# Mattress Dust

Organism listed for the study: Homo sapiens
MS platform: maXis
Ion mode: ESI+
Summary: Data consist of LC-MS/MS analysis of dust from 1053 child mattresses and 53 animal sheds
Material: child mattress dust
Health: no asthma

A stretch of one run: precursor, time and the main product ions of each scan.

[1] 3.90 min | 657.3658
MAJOR | 657.3656

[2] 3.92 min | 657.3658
MAJOR | 657.3665

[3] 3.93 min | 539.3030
MAJOR | 539.3021

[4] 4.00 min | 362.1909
MAJOR | 359.1895; 359.6906; 362.1898

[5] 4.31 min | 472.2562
MAJOR | 472.2568
MINOR | 166.0867; 469.2472; 469.7498

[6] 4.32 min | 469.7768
MAJOR | 277.0961

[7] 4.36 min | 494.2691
MAJOR | 494.2690
MODERATE | 491.2617; 491.7614
MINOR | 144.0781; 177.1124

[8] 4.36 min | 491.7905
MAJOR | 133.0866; 144.0775

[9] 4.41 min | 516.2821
MAJOR | 516.2821
MODERATE | 144.0752; 514.2750
MINOR | 133.0848; 166.0896; 177.1064; 513.2786

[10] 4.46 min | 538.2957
MAJOR | 538.2941
MINOR | 144.0783

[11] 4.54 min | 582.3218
MAJOR | 582.3217
MODERATE | 579.8248

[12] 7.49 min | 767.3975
MAJOR | 767.3965
MINOR | 765.4690

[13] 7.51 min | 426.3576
MAJOR | 307.2629; 308.2669; 426.3601
MODERATE | 95.0835; 107.0834; 109.1007; 135.1169; 296.2960

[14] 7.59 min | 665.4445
MAJOR | 665.4436
MODERATE | 357.1443

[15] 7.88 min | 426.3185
MAJOR | 309.2786; 426.3184
MODERATE | 310.2820; 322.3087
MINOR | 121.1008; 147.1170; 173.0788; 323.3130

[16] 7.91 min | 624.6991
MAJOR | 133.0869; 177.1120; 451.2269; 621.3951; 621.9029; 622.4081; 624.6986
MODERATE | 124.0797; 407.2060; 622.6973

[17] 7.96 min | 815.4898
MAJOR | 815.4863
MODERATE | 133.0862; 144.0763; 166.0891; 221.1369; 399.1776; 813.4873

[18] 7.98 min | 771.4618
MAJOR | 771.4615
MODERATE | 133.0853; 399.1773; 768.5107; 769.3478; 769.4669
MINOR | 155.0992; 247.2042; 363.1765; 451.2272

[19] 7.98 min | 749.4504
MAJOR | 749.4474
MODERATE | 133.0856; 166.0882; 177.1136; 393.1627; 399.1758; 411.1701
MINOR | 247.2070; 291.2324; 292.2355

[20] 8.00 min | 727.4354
MAJOR | 727.4337
MODERATE | 724.4816
MINOR | 133.0860; 144.0771; 177.1108; 247.2032; 291.2292; 399.1786; 724.4166; 725.4338

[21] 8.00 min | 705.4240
MAJOR | 705.4191
MODERATE | 133.0855; 247.2064
MINOR | 121.0653; 144.0753; 165.0954; 177.1117; 184.0700; 291.2301; 451.2305

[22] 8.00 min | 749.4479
MAJOR | 749.4457
MODERATE | 133.0865; 144.0758; 247.2027; 291.2253; 496.2488
MINOR | 399.1784; 411.1704

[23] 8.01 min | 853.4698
MAJOR | 853.4709
MODERATE | 851.5683

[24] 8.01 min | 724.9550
MAJOR | 133.0853; 144.0762; 165.0923; 177.1133; 247.2048; 291.2303; 399.1762; 721.3852; 722.3963; 723.3971

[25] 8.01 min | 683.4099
MAJOR | 683.4077
MODERATE | 133.0859; 177.1135; 247.2050; 680.4621
MINOR | 102.0648; 165.0902; 166.0887; 451.2339; 681.4313

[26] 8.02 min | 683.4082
MAJOR | 683.4066
MODERATE | 680.4613
MINOR | 133.0844; 177.1104; 247.2059; 407.2010; 451.2369; 496.2618; 680.3998; 681.4564

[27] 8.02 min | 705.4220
MAJOR | 705.4211
MODERATE | 133.0849; 291.2287
MINOR | 121.0642; 144.0768; 165.0874; 247.2036; 451.2327; 495.2572; 703.4260

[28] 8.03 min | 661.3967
MAJOR | 661.3944
MODERATE | 133.0857
MINOR | 102.0668; 121.0659; 144.0773; 166.0892; 177.1125; 247.2026; 407.2047; 598.3275

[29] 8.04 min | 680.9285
MAJOR | 133.0865; 144.0766; 166.0874; 177.1105; 247.2060; 437.1879; 451.2257; 677.3626; 678.3681; 679.3702

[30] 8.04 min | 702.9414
MAJOR | 105.0677; 133.0853; 175.0954; 184.0724; 221.1378; 247.2073; 284.3292; 421.2257; 451.2280
